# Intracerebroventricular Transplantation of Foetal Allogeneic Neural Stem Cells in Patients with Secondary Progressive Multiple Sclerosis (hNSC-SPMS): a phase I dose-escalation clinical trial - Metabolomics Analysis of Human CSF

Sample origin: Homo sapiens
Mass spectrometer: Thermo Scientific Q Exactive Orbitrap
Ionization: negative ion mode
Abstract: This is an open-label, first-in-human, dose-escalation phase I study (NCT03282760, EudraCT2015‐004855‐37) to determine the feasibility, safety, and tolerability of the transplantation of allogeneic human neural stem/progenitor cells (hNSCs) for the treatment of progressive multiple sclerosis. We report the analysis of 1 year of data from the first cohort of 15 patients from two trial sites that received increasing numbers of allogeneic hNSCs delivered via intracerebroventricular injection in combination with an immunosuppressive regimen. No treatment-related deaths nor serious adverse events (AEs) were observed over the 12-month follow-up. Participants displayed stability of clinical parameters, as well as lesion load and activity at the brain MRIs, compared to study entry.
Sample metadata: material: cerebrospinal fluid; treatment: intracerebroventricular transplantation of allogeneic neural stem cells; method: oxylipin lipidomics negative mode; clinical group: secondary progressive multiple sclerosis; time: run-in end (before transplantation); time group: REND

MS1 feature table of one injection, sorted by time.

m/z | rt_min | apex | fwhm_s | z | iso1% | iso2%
247.911 | 0.55 | 6.0e4 | 3 | - | - | -
308.886 | 0.55 | 5.2e4 | 3 | - | - | -
385.962 | 0.55 | 5.2e4 | 2 | - | - | -
474.923 | 0.55 | 5.1e4 | 2 | - | - | -
390.917 | 0.55 | 5.1e4 | 3 | - | - | -
359.946 | 0.55 | 4.9e4 | 3 | - | - | -
503.868 | 0.55 | 4.8e4 | 2 | - | - | -
253.964 | 0.55 | 4.7e4 | 3 | - | - | -
473.927 | 0.55 | 4.2e4 | 1 | - | - | -
422.887 | 0.55 | 4.1e4 | 2 | - | - | -
376.910 | 0.55 | 3.8e4 | 2 | - | - | -
309.905 | 0.55 | 3.6e4 | 3 | - | - | -
168.998 | 0.55 | 3.3e4 | 3 | - | - | -
369.960 | 0.55 | 3.1e4 | 2 | - | - | -
540.914 | 0.55 | 2.6e4 | 2 | - | - | -
262.930 | 0.56 | 2.7e5 | 3 | 1 | 25 | 63
131.983 | 0.56 | 2.4e5 | 4 | - | - | -
164.934 | 0.56 | 2.0e5 | 4 | - | - | -
120.954 | 0.56 | 1.3e5 | 4 | - | - | -
208.961 | 0.56 | 1.1e5 | 4 | - | - | -
358.945 | 0.56 | 1.1e5 | 3 | - | - | -
302.930 | 0.56 | 9.6e4 | 3 | - | - | -
278.925 | 0.56 | 9.2e4 | 3 | - | - | -
276.954 | 0.56 | 8.7e4 | 3 | - | - | -
155.978 | 0.56 | 8.5e4 | 4 | - | - | -
255.980 | 0.56 | 8.3e4 | 3 | - | - | -
126.988 | 0.56 | 8.2e4 | 4 | - | - | -
184.903 | 0.56 | 7.7e4 | 4 | - | - | -
421.888 | 0.56 | 7.2e4 | 3 | - | - | -
316.986 | 0.56 | 6.1e4 | 3 | - | - | -
308.906 | 0.56 | 5.9e4 | 3 | - | - | -
529.091 | 0.56 | 5.8e4 | 3 | - | - | -
142.983 | 0.56 | 5.4e4 | 4 | - | - | -
279.912 | 0.56 | 5.4e4 | 4 | - | - | -
269.960 | 0.56 | 5.4e4 | 3 | - | - | -
243.980 | 0.56 | 5.2e4 | 3 | - | - | -
173.030 | 0.56 | 4.6e4 | 5 | - | - | -
230.909 | 0.56 | 4.5e4 | 3 | - | - | -
243.036 | 0.56 | 4.1e4 | 3 | - | - | -
273.911 | 0.56 | 4.1e4 | 3 | - | - | -
313.922 | 0.56 | 4.1e4 | 3 | - | - | -
247.031 | 0.56 | 3.8e4 | 3 | - | - | -
298.884 | 0.56 | 3.4e4 | 2 | - | - | -
185.030 | 0.56 | 3.4e4 | 3 | - | - | -
248.141 | 0.56 | 3.1e4 | 7 | - | - | -
260.951 | 0.56 | 3.1e4 | 3 | - | - | -
287.970 | 0.56 | 3.0e4 | 3 | - | - | -
670.030 | 0.56 | 3.0e4 | 3 | - | - | -
261.047 | 0.56 | 3.0e4 | 3 | - | - | -
225.124 | 0.56 | 2.8e4 | 9 | - | - | -
148.949 | 0.57 | 3.0e5 | 4 | 1 | 16 | 43
203.004 | 0.57 | 2.5e5 | 4 | - | - | -
129.003 | 0.57 | 1.9e5 | 4 | - | - | -
307.907 | 0.57 | 1.8e5 | 4 | - | - | -
217.020 | 0.57 | 1.2e5 | 4 | - | - | -
164.944 | 0.57 | 1.0e5 | 4 | - | - | -
234.935 | 0.57 | 6.3e4 | 3 | - | - | -
154.983 | 0.57 | 6.2e4 | 4 | - | - | -
200.989 | 0.57 | 6.0e4 | 4 | - | - | -
146.970 | 0.57 | 5.9e4 | 3 | - | - | -
102.987 | 0.57 | 5.8e4 | 4 | - | - | -
265.878 | 0.57 | 5.2e4 | 3 | - | - | -
598.008 | 0.57 | 4.0e4 | 10 | - | - | -
122.951 | 0.57 | 4.0e4 | 3 | - | - | -
212.005 | 0.57 | 3.2e4 | 2 | - | - | -
249.978 | 0.57 | 2.8e4 | 5 | - | - | -
259.079 | 0.57 | 1.7e5 | 1 | - | - | -
343.894 | 0.57 | 1.2e5 | 4 | - | - | -
232.923 | 0.57 | 1.0e5 | 4 | - | - | -
457.875 | 0.57 | 8.6e4 | 3 | - | - | -
232.932 | 0.57 | 7.3e4 | 2 | - | - | -
338.967 | 0.57 | 7.3e4 | 3 | - | - | -
412.878 | 0.57 | 6.9e4 | 4 | - | - | -
380.927 | 0.57 | 6.8e4 | 3 | - | - | -
340.947 | 0.58 | 2.2e5 | 2 | - | - | -
411.881 | 0.58 | 2.2e5 | 2 | - | - | -
145.097 | 0.58 | 1.9e5 | 3 | - | - | -
270.992 | 0.58 | 1.4e5 | 2 | - | - | -
173.104 | 0.58 | 1.3e5 | 7 | - | - | -
342.944 | 0.58 | 7.2e4 | 1 | - | - | -
285.008 | 0.58 | 6.8e4 | 2 | - | - | -
544.909 | 0.58 | 3.0e5 | 1 | - | - | -
297.901 | 0.58 | 1.6e5 | 2 | - | - | -
292.975 | 0.58 | 1.6e5 | 2 | - | - | -
406.967 | 0.58 | 1.3e5 | 2 | - | - | -
242.943 | 0.58 | 1.3e5 | 1 | - | - | -
748.872 | 0.58 | 1.2e5 | 2 | 1 | 41 | -
342.873 | 0.58 | 8.3e4 | 1 | - | - | -
681.886 | 0.58 | 7.9e4 | 1 | - | - | -
682.882 | 0.58 | 6.2e4 | 1 | - | - | -
420.983 | 0.58 | 4.8e4 | 2 | - | - | -
185.042 | 0.58 | 4.8e4 | 2 | - | - | -
255.135 | 0.58 | 3.2e4 | 9 | - | - | -
365.888 | 0.59 | 3.1e5 | 2 | - | - | -
171.027 | 0.59 | 2.8e5 | 3 | - | - | -
396.891 | 0.59 | 1.9e5 | 2 | - | - | -
258.916 | 0.59 | 1.8e5 | 2 | - | - | -
329.902 | 0.59 | 1.6e5 | 2 | - | - | -
598.853 | 0.59 | 1.5e5 | 2 | - | - | -
433.875 | 0.59 | 1.4e5 | 2 | - | - | -
254.926 | 0.59 | 1.4e5 | 2 | - | - | -
462.878 | 0.59 | 1.3e5 | 2 | - | - | -
194.973 | 0.59 | 1.3e5 | 2 | - | - | -
501.863 | 0.59 | 1.3e5 | 2 | - | - | -
224.999 | 0.59 | 1.3e5 | 4 | - | - | -
530.866 | 0.59 | 1.0e5 | 2 | - | - | -
734.829 | 0.59 | 1.0e5 | 1 | - | - | -
261.914 | 0.59 | 9.3e4 | 2 | - | - | -
129.975 | 0.59 | 7.6e4 | 2 | - | - | -
600.854 | 0.59 | 7.2e4 | 2 | - | - | -
464.879 | 0.59 | 6.8e4 | 2 | - | - | -
465.876 | 0.59 | 6.1e4 | 2 | - | - | -
154.995 | 0.59 | 5.9e4 | 2 | - | - | -
274.886 | 0.59 | 5.7e4 | 2 | - | - | -
439.889 | 0.59 | 5.5e4 | 2 | - | - | -
358.959 | 0.59 | 5.5e4 | 1 | - | - | -
171.001 | 0.59 | 5.1e4 | 2 | - | - | -
213.085 | 0.60 | 2.8e5 | 2 | - | - | -
632.925 | 0.60 | 2.7e5 | 2 | - | - | -
496.950 | 0.60 | 2.6e5 | 2 | - | - | -
428.962 | 0.60 | 2.5e5 | 2 | - | - | -
564.937 | 0.60 | 2.4e5 | 2 | - | - | -
581.141 | 0.60 | 2.0e5 | 37 | - | - | -
666.841 | 0.60 | 1.1e5 | 2 | - | - | -
322.914 | 0.60 | 9.8e4 | 2 | - | - | -
328.904 | 0.60 | 9.7e4 | 2 | - | - | -
445.055 | 0.60 | 9.5e4 | 1 | - | - | -
569.851 | 0.60 | 9.1e4 | 2 | - | - | -
224.031 | 0.60 | 8.6e4 | 2 | - | - | -
371.901 | 0.60 | 7.7e4 | 2 | - | - | -
458.878 | 0.60 | 7.0e4 | 2 | - | - | -
533.864 | 0.60 | 6.8e4 | 2 | - | - | -
196.971 | 0.60 | 6.7e4 | 2 | - | - | -
463.041 | 0.60 | 6.5e4 | 2 | - | - | -
705.824 | 0.60 | 6.5e4 | 2 | - | - | -
398.886 | 0.60 | 6.4e4 | 1 | - | - | -
601.851 | 0.60 | 6.0e4 | 1 | - | - | -
548.858 | 0.60 | 5.9e4 | 1 | - | - | -
304.948 | 0.60 | 5.7e4 | 1 | - | - | -
222.049 | 0.60 | 5.5e4 | 2 | - | - | -
142.995 | 0.60 | 5.0e4 | 2 | - | - | -
669.840 | 0.60 | 5.0e4 | 1 | - | - | -
290.971 | 0.60 | 4.8e4 | 1 | - | - | -
668.841 | 0.60 | 4.8e4 | 2 | - | - | -
616.846 | 0.60 | 4.5e4 | 1 | - | - | -
333.938 | 0.60 | 4.3e4 | 1 | - | - | -
278.971 | 0.60 | 3.5e4 | 1 | - | - | -
234.125 | 0.60 | 3.4e4 | 12 | - | - | -
400.909 | 0.60 | 2.1e5 | 1 | - | - | -
781.863 | 0.60 | 2.0e5 | 1 | - | - | -
417.048 | 0.60 | 1.9e5 | 2 | - | - | -
688.998 | 0.60 | 1.9e5 | 2 | - | - | -
700.912 | 0.60 | 1.9e5 | 2 | - | - | -
349.061 | 0.60 | 1.6e5 | 2 | - | - | -
485.035 | 0.60 | 1.6e5 | 2 | - | - | -
553.023 | 0.60 | 1.5e5 | 2 | - | - | -
756.986 | 0.60 | 1.4e5 | 2 | - | - | -
768.899 | 0.60 | 1.4e5 | 2 | - | - | -
582.880 | 0.60 | 1.4e5 | 2 | - | - | -
747.870 | 0.60 | 1.3e5 | 1 | - | - | -
656.161 | 0.60 | 1.3e5 | 37 | - | - | -
714.927 | 0.60 | 9.7e4 | 2 | - | - | -
532.866 | 0.60 | 8.7e4 | 2 | - | - | -
637.836 | 0.60 | 7.5e4 | 2 | - | - | -
581.030 | 0.60 | 7.4e4 | 2 | - | - | -
603.909 | 0.60 | 7.3e4 | 1 | - | - | -
281.073 | 0.60 | 6.6e4 | 2 | - | - | -
717.004 | 0.60 | 6.3e4 | 1 | - | - | -
662.841 | 0.60 | 5.8e4 | 1 | - | - | -
182.976 | 0.60 | 5.2e4 | 1 | - | - | -
313.948 | 0.60 | 3.6e4 | 2 | - | - | -
793.362 | 0.61 | 2.2e5 | 1 | - | - | -
690.880 | 0.61 | 2.1e5 | 1 | - | - | -
621.010 | 0.61 | 1.9e5 | 2 | - | - | -
332.922 | 0.61 | 1.4e5 | 1 | - | - | -
718.855 | 0.61 | 1.1e5 | 2 | - | - | -
513.041 | 0.61 | 6.9e4 | 2 | - | - | -
742.849 | 0.61 | 6.2e4 | 1 | - | - | -
380.006 | 0.61 | 3.9e4 | 1 | - | - | -
556.874 | 0.61 | 2.4e5 | 1 | - | - | -
488.887 | 0.61 | 1.6e5 | 2 | - | - | -
354.909 | 0.62 | 3.0e5 | 2 | - | - | -
254.917 | 0.62 | 2.4e5 | 3 | - | - | -
276.893 | 0.62 | 2.9e5 | 2 | - | - | -
726.650 | 0.62 | 2.2e5 | 5 | - | - | -
350.945 | 0.62 | 2.0e5 | 2 | - | - | -
312.876 | 0.62 | 1.6e5 | 2 | - | - | -
176.900 | 0.63 | 3.1e5 | 3 | - | - | -
186.929 | 0.63 | 3.0e5 | 2 | - | - | -
602.704 | 0.63 | 2.9e5 | 2 | - | - | -
294.815 | 0.63 | 2.6e5 | 5 | - | - | -
302.847 | 0.63 | 2.1e5 | 2 | - | - | -
724.656 | 0.63 | 2.0e5 | 1 | - | - | -
352.774 | 0.63 | 2.0e5 | 10 | - | - | -
332.855 | 0.63 | 1.9e5 | 2 | - | - | -
304.844 | 0.63 | 1.3e5 | 1 | - | - | -
154.918 | 0.63 | 1.2e5 | 2 | - | - | -
362.803 | 0.63 | 1.2e5 | 1 | - | - | -
246.885 | 0.63 | 1.2e5 | 1 | - | - | -
334.852 | 0.63 | 2.8e5 | 2 | - | - | -
714.627 | 0.63 | 2.3e5 | 2 | - | - | -
282.958 | 0.63 | 2.1e5 | 2 | - | - | -
654.672 | 0.63 | 2.1e5 | 2 | - | - | -
774.583 | 0.63 | 2.0e5 | 1 | - | - | -
718.621 | 0.63 | 2.0e5 | 2 | - | - | -
544.745 | 0.63 | 2.0e5 | 2 | - | - | -
274.926 | 0.63 | 1.9e5 | 7 | - | - | -
208.905 | 0.63 | 1.8e5 | 4 | - | - | -
398.875 | 0.63 | 1.7e5 | 2 | - | - | -
764.554 | 0.63 | 1.7e5 | 2 | - | - | -
606.651 | 0.63 | 1.6e5 | 2 | - | - | -
526.818 | 0.63 | 1.3e5 | 1 | - | - | -
408.904 | 0.63 | 1.3e5 | 1 | - | - | -
164.926 | 0.63 | 1.3e5 | 2 | - | - | -
410.732 | 0.63 | 1.2e5 | 3 | - | - | -
776.581 | 0.63 | 1.0e5 | 1 | - | - | -
704.599 | 0.64 | 3.2e5 | 2 | - | - | -
203.004 | 0.64 | 3.1e5 | 3 | - | - | -
596.622 | 0.64 | 3.0e5 | 3 | - | - | -
342.913 | 0.64 | 3.0e5 | 2 | - | - | -
660.662 | 0.64 | 2.8e5 | 2 | - | - | -
644.642 | 0.64 | 2.7e5 | 2 | - | - | -
594.672 | 0.64 | 2.5e5 | 3 | - | - | -
262.930 | 0.64 | 2.5e5 | 4 | - | - | -
388.846 | 0.64 | 2.3e5 | 6 | - | - | -
756.522 | 0.64 | 2.2e5 | 6 | - | - | -
468.725 | 0.64 | 2.0e5 | 3 | - | - | -
400.872 | 0.64 | 2.0e5 | 2 | - | - | -
754.526 | 0.64 | 2.0e5 | 6 | - | - | -
350.811 | 0.64 | 2.0e5 | 3 | - | - | -
292.853 | 0.64 | 1.9e5 | 2 | - | - | -
652.630 | 0.64 | 1.8e5 | 2 | - | - | -
574.748 | 0.64 | 1.7e5 | 1 | - | - | -
516.789 | 0.64 | 1.6e5 | 2 | - | - | -
180.059 | 0.64 | 1.5e5 | 2 | - | - | -
164.909 | 0.64 | 1.5e5 | 3 | - | - | -
458.831 | 0.64 | 1.4e5 | 2 | - | - | -
386.925 | 0.64 | 1.3e5 | 2 | - | - | -
634.704 | 0.64 | 1.2e5 | 2 | - | - | -
632.707 | 0.64 | 1.2e5 | 1 | - | - | -
708.592 | 0.65 | 3.1e5 | 3 | - | - | -
324.823 | 0.65 | 2.6e5 | 5 | - | - | -
292.818 | 0.65 | 2.6e5 | 10 | - | - | -
206.908 | 0.65 | 2.5e5 | 5 | - | - | -
266.864 | 0.65 | 2.4e5 | 4 | - | - | -
408.770 | 0.65 | 2.4e5 | 4 | - | - | -
634.613 | 0.65 | 2.3e5 | 6 | - | - | -
120.954 | 0.65 | 2.3e5 | 5 | - | - | -
598.620 | 0.65 | 2.1e5 | 3 | - | - | -
214.970 | 0.65 | 2.0e5 | 3 | - | - | -
478.707 | 0.65 | 1.9e5 | 4 | - | - | -
538.663 | 0.65 | 1.8e5 | 4 | - | - | -
536.666 | 0.65 | 1.6e5 | 3 | - | - | -
730.563 | 0.65 | 1.6e5 | 6 | - | - | -
264.928 | 0.65 | 1.4e5 | 2 | - | - | -
392.840 | 0.65 | 1.4e5 | 6 | - | - | -
622.678 | 0.65 | 1.4e5 | 3 | - | - | -
284.821 | 0.65 | 1.4e5 | 3 | - | - | -
326.820 | 0.65 | 1.2e5 | 2 | - | - | -
294.804 | 0.65 | 3.0e5 | 6 | - | - | -
624.584 | 0.65 | 2.4e5 | 5 | - | - | -
506.760 | 0.65 | 2.4e5 | 6 | - | - | -
634.569 | 0.65 | 2.3e5 | 5 | - | - | -
260.964 | 0.65 | 2.3e5 | 4 | - | - | -
264.867 | 0.65 | 2.3e5 | 4 | - | - | -
594.625 | 0.65 | 2.1e5 | 4 | - | - | -
257.075 | 0.65 | 1.9e5 | 3 | - | - | -
176.009 | 0.65 | 1.9e5 | 7 | - | - | -
480.705 | 0.65 | 1.8e5 | 4 | - | - | -
296.801 | 0.65 | 1.8e5 | 5 | - | - | -
249.013 | 0.65 | 1.6e5 | 4 | - | - | -
633.594 | 0.65 | 1.4e5 | 4 | - | - | -
670.685 | 0.66 | 2.5e5 | 8 | - | - | -
292.807 | 0.66 | 2.2e5 | 6 | - | - | -
269.261 | 0.66 | 1.9e5 | 2 | - | - | -
700.559 | 0.66 | 1.9e5 | 6 | - | - | -
599.600 | 0.66 | 1.9e5 | 4 | - | - | -
149.949 | 0.66 | 1.8e5 | 5 | - | - | -
400.738 | 0.66 | 1.7e5 | 4 | - | - | -
252.901 | 0.66 | 1.6e5 | 5 | - | - | -
412.718 | 0.66 | 1.5e5 | 3 | - | - | -
682.632 | 0.66 | 1.3e5 | 2 | - | - | -
215.362 | 0.66 | 1.2e5 | 1 | - | - | -
654.582 | 0.66 | 1.1e5 | 3 | - | - | -
320.935 | 0.66 | 3.2e5 | 7 | - | - | -
260.979 | 0.66 | 2.9e5 | 7 | - | - | -
624.563 | 0.66 | 2.3e5 | 4 | - | - | -
748.491 | 0.66 | 2.1e5 | 5 | - | - | -
658.556 | 0.66 | 1.9e5 | 5 | - | - | -
651.547 | 0.66 | 1.9e5 | 3 | - | - | -
672.681 | 0.66 | 1.9e5 | 7 | - | - | -
683.521 | 0.66 | 1.9e5 | 4 | - | - | -
692.527 | 0.66 | 1.8e5 | 5 | - | - | -
410.721 | 0.66 | 1.8e5 | 4 | - | - | -
598.601 | 0.66 | 1.6e5 | 2 | - | - | -
659.555 | 0.66 | 1.5e5 | 3 | - | - | -
704.510 | 0.66 | 1.4e5 | 2 | - | - | -
526.637 | 0.67 | 3.2e5 | 5 | - | - | -
438.849 | 0.67 | 3.1e5 | 7 | - | - | -
530.631 | 0.67 | 2.9e5 | 4 | - | - | -
595.583 | 0.67 | 2.6e5 | 4 | - | - | -
518.652 | 0.67 | 2.5e5 | 4 | - | - | -
380.890 | 0.67 | 2.2e5 | 6 | - | - | -
741.481 | 0.67 | 2.0e5 | 3 | - | - | -
614.722 | 0.67 | 1.8e5 | 5 | - | - | -
550.772 | 0.67 | 1.8e5 | 5 | - | - | -
657.559 | 0.67 | 1.7e5 | 3 | - | - | -
575.106 | 0.67 | 1.6e5 | 6 | - | - | -
350.777 | 0.67 | 1.5e5 | 4 | - | - | -
254.898 | 0.67 | 1.4e5 | 4 | - | - | -
642.555 | 0.67 | 1.3e5 | 3 | - | - | -
662.573 | 0.67 | 1.2e5 | 3 | - | - | -
594.585 | 0.67 | 2.8e5 | 4 | - | - | -
612.725 | 0.67 | 2.8e5 | 6 | - | - | -
596.582 | 0.67 | 2.4e5 | 4 | - | - | -
314.794 | 0.67 | 2.3e5 | 5 | - | - | -
770.460 | 0.67 | 1.9e5 | 2 | - | - | -
226.816 | 0.67 | 1.8e5 | 4 | - | - | -
728.644 | 0.67 | 1.7e5 | 8 | - | - | -
644.554 | 0.67 | 1.7e5 | 4 | - | - | -
646.552 | 0.67 | 1.4e5 | 3 | - | - | -
652.544 | 0.68 | 3.1e5 | 3 | - | - | -
400.692 | 0.68 | 3.1e5 | 4 | - | - | -
692.483 | 0.68 | 2.9e5 | 4 | - | - | -
110.925 | 0.68 | 2.4e5 | 5 | - | - | -
256.835 | 0.68 | 2.4e5 | 5 | - | - | -
254.838 | 0.68 | 2.0e5 | 5 | - | - | -
681.525 | 0.68 | 1.9e5 | 3 | - | - | -
687.491 | 0.68 | 1.6e5 | 2 | - | - | -
398.695 | 0.68 | 1.6e5 | 3 | - | - | -
110.898 | 0.68 | 1.5e5 | 2 | - | - | -
352.762 | 0.68 | 1.5e5 | 4 | - | - | -
623.565 | 0.68 | 3.0e5 | 4 | - | - | -
657.514 | 0.68 | 2.6e5 | 3 | - | - | -
625.562 | 0.68 | 2.4e5 | 4 | - | - | -
108.901 | 0.68 | 2.3e5 | 4 | - | - | -
622.566 | 0.68 | 2.2e5 | 3 | - | - | -
246.806 | 0.68 | 2.2e5 | 4 | - | - | -
655.517 | 0.68 | 2.1e5 | 2 | - | - | -
658.511 | 0.68 | 1.9e5 | 3 | - | - | -
316.791 | 0.68 | 1.8e5 | 5 | - | - | -
466.681 | 0.68 | 1.7e5 | 3 | - | - | -
740.484 | 0.68 | 1.6e5 | 2 | - | - | -
554.690 | 0.69 | 2.9e5 | 5 | - | - | -
654.541 | 0.69 | 2.9e5 | 5 | - | - | -
456.654 | 0.69 | 2.7e5 | 4 | - | - | -
514.613 | 0.69 | 2.7e5 | 4 | - | - | -
632.529 | 0.69 | 2.5e5 | 4 | - | - | -
582.557 | 0.69 | 2.5e5 | 4 | - | - | -
656.515 | 0.69 | 2.5e5 | 4 | - | - | -
638.518 | 0.69 | 2.4e5 | 4 | - | - | -
707.485 | 0.69 | 2.4e5 | 4 | - | - | -
464.642 | 0.69 | 2.2e5 | 4 | - | - | -
472.673 | 0.69 | 2.2e5 | 5 | - | - | -
598.557 | 0.69 | 2.1e5 | 3 | - | - | -
510.623 | 0.69 | 2.1e5 | 4 | - | - | -
404.686 | 0.69 | 2.0e5 | 5 | - | - | -
144.954 | 0.69 | 2.0e5 | 4 | - | - | -
708.481 | 0.69 | 1.9e5 | 4 | - | - | -
112.922 | 0.69 | 1.9e5 | 5 | - | - | -
593.587 | 0.69 | 1.8e5 | 4 | - | - | -
709.481 | 0.69 | 1.8e5 | 2 | - | - | -
599.555 | 0.69 | 1.8e5 | 2 | - | - | -
306.762 | 0.69 | 1.6e5 | 4 | - | - | -
592.587 | 0.69 | 1.6e5 | 2 | - | - | -
768.436 | 0.69 | 1.6e5 | 4 | - | - | -
346.728 | 0.69 | 1.6e5 | 3 | - | - | -
244.809 | 0.69 | 1.5e5 | 3 | - | - | -
670.608 | 0.69 | 1.5e5 | 4 | - | - | -
423.074 | 0.69 | 1.3e5 | 8 | - | - | -
745.449 | 0.69 | 1.3e5 | 2 | - | - | -
524.598 | 0.69 | 1.2e5 | 1 | - | - | -
740.455 | 0.69 | 3.0e5 | 5 | - | - | -
696.477 | 0.69 | 2.8e5 | 4 | - | - | -
672.515 | 0.69 | 2.4e5 | 5 | - | - | -
492.814 | 0.69 | 2.2e5 | 6 | - | - | -
612.649 | 0.69 | 2.2e5 | 5 | - | - | -
706.485 | 0.69 | 2.1e5 | 3 | - | - | -
597.557 | 0.69 | 1.8e5 | 2 | - | - | -
690.486 | 0.69 | 1.8e5 | 3 | - | - | -
587.574 | 0.69 | 1.8e5 | 4 | - | - | -
630.533 | 0.69 | 1.7e5 | 4 | - | - | -
392.706 | 0.69 | 1.6e5 | 2 | - | - | -
258.833 | 0.69 | 1.6e5 | 4 | - | - | -
744.451 | 0.69 | 1.4e5 | 4 | - | - | -
410.856 | 0.69 | 1.4e5 | 3 | - | - | -
628.537 | 0.70 | 3.1e5 | 4 | - | - | -
614.646 | 0.70 | 2.9e5 | 6 | - | - | -
627.536 | 0.70 | 2.4e5 | 4 | - | - | -
763.447 | 0.70 | 2.1e5 | 4 | - | - | -
194.972 | 0.70 | 2.1e5 | 5 | - | - | -
340.737 | 0.70 | 2.1e5 | 4 | - | - | -
304.765 | 0.70 | 2.0e5 | 4 | - | - | -
672.605 | 0.70 | 2.0e5 | 7 | - | - | -
566.717 | 0.70 | 2.0e5 | 6 | - | - | -
248.978 | 0.70 | 1.9e5 | 4 | - | - | -
262.976 | 0.70 | 1.9e5 | 7 | - | - | -
674.600 | 0.70 | 1.8e5 | 6 | - | - | -
248.803 | 0.70 | 1.8e5 | 3 | - | - | -
185.981 | 0.70 | 1.8e5 | 4 | - | - | -
